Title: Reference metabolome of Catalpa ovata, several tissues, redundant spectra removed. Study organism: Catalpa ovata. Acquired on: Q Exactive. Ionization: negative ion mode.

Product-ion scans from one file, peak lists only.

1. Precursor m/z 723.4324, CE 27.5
(59.0125, 0.06)
(71.0126, 0.04)
(83.0490, 0.04)
(101.0234, 0.03)
(163.1122, 0.03)
(209.1177, 0.94)
(210.1211, 0.05)
(227.1285, 0.10)
(235.0820, 0.05)
(253.0927, 0.10)
(277.2172, 1.00)
(278.2207, 0.08)

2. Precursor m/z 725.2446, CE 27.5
(59.0125, 0.30)
(61.9870, 0.25)
(71.0125, 0.06)
(113.0234, 0.06)
(132.0207, 0.16)
(134.0363, 0.22)
(136.0156, 0.12)
(151.0392, 0.14)
(160.0157, 0.67)
(166.0265, 0.14)
(175.0392, 0.81)
(181.0500, 0.10)
(193.0499, 0.20)
(230.0946, 0.05)
(337.0929, 0.77)
(338.0969, 0.07)
(373.1289, 0.13)
(387.1450, 0.09)
(485.3276, 0.18)
(503.3378, 1.00)
(504.3425, 0.07)
(725.2430, 0.25)

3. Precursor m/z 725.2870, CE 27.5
(59.0125, 0.39)
(71.0125, 0.45)
(73.0282, 0.24)
(85.0283, 0.18)
(89.0232, 0.45)
(93.0334, 0.09)
(95.0126, 0.06)
(99.0076, 0.98)
(101.0232, 0.19)
(113.0233, 0.41)
(119.0339, 0.07)
(121.1011, 0.09)
(131.0338, 0.11)
(137.0234, 0.18)
(149.0446, 0.14)
(161.0237, 0.10)
(161.0443, 0.06)
(165.0913, 0.10)
(191.0555, 0.13)
(265.0932, 0.09)
(477.1969, 0.19)
(725.2878, 1.00)

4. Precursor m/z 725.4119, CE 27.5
(59.0125, 0.15)
(61.9871, 0.14)
(71.0126, 0.08)
(85.0282, 0.04)
(89.0230, 0.07)
(101.0233, 0.09)
(113.0232, 0.05)
(209.1179, 0.04)
(485.3284, 0.03)
(503.3380, 0.17)
(665.3906, 1.00)
(666.3938, 0.19)

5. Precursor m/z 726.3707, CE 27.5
(59.0125, 0.03)
(61.9870, 1.00)

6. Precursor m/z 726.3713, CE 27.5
(61.9870, 1.00)

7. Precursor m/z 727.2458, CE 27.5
(59.0125, 0.39)
(61.9870, 0.82)
(71.0125, 0.30)
(85.0282, 0.15)
(89.0231, 0.14)
(93.0333, 0.20)
(101.0233, 0.16)
(108.0205, 0.58)
(109.0286, 0.37)
(113.0234, 0.12)
(135.0444, 0.11)
(137.0234, 0.38)
(152.0106, 0.77)
(153.0186, 0.29)
(161.0239, 0.17)
(179.0341, 0.11)
(315.0718, 0.19)
(503.1910, 0.11)
(504.3384, 0.12)
(505.3537, 0.26)
(547.1812, 0.33)
(727.2444, 1.00)

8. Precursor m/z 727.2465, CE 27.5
(59.0125, 0.28)
(61.9870, 0.20)
(71.0125, 0.19)
(85.0282, 0.09)
(89.0231, 0.09)
(93.0333, 0.09)
(95.0126, 0.03)
(101.0233, 0.08)
(108.0205, 0.47)
(109.0285, 0.28)
(113.0234, 0.07)
(137.0234, 0.21)
(145.0288, 0.05)
(152.0106, 0.60)
(153.0185, 0.21)
(163.0396, 0.04)
(315.0723, 0.18)
(419.1368, 0.03)
(503.1925, 0.08)
(505.3145, 0.07)
(547.1808, 0.14)
(727.2437, 1.00)

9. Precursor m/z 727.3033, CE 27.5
(57.0334, 0.05)
(59.0125, 0.19)
(61.9870, 0.09)
(71.0125, 0.24)
(72.9918, 0.10)
(73.0282, 0.08)
(83.0126, 0.05)
(85.0282, 0.18)
(89.0232, 0.06)
(99.0075, 0.07)
(101.0232, 0.21)
(103.0389, 0.23)
(113.0234, 0.13)
(137.0237, 0.04)
(145.0287, 0.05)
(265.0933, 0.06)
(329.1603, 0.04)
(347.1706, 0.08)
(461.2033, 0.14)
(479.2134, 0.18)
(505.3538, 0.04)
(727.3030, 1.00)

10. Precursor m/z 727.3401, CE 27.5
(59.0125, 0.32)
(61.9870, 1.00)
(71.0126, 0.29)
(73.0281, 0.10)
(85.0282, 0.17)
(87.0075, 0.98)
(89.0231, 0.09)
(101.0233, 0.21)
(113.0234, 0.15)
(151.0393, 0.08)
(160.0157, 0.13)
(161.0228, 0.10)
(175.0393, 0.11)
(209.1175, 0.11)
(337.0928, 0.11)
(338.0959, 0.08)
(504.3419, 0.12)
(505.3480, 0.23)
(593.3572, 0.10)
(647.3278, 0.25)
(709.3295, 0.07)
(727.3418, 0.74)

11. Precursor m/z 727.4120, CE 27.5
(59.0125, 0.37)
(61.9870, 0.07)
(71.0126, 0.30)
(72.9919, 0.04)
(73.0282, 0.06)
(78.9577, 0.07)
(85.0283, 0.06)
(87.0076, 0.05)
(89.0232, 0.24)
(97.0283, 0.06)
(101.0232, 0.22)
(113.0235, 0.12)
(119.0338, 0.08)
(125.0233, 0.08)
(152.9948, 0.04)
(161.0444, 0.04)
(235.0820, 0.11)
(269.2484, 0.73)
(270.2516, 0.07)
(397.1349, 1.00)
(398.1395, 0.09)
(415.1456, 0.28)

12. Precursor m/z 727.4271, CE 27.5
(59.0125, 0.32)
(60.9918, 0.05)
(61.9870, 1.00)
(71.0125, 0.17)
(85.0281, 0.05)
(89.0231, 0.18)
(101.0232, 0.12)
(113.0233, 0.09)
(119.0339, 0.09)
(135.0443, 0.05)
(161.0236, 0.08)
(161.0444, 0.04)
(179.0346, 0.06)
(179.0557, 0.11)
(209.1171, 0.04)
(373.1855, 0.04)
(441.3376, 0.13)
(443.3528, 0.07)
(475.3434, 0.04)
(487.3421, 0.08)
(505.3533, 0.63)
(506.3559, 0.11)
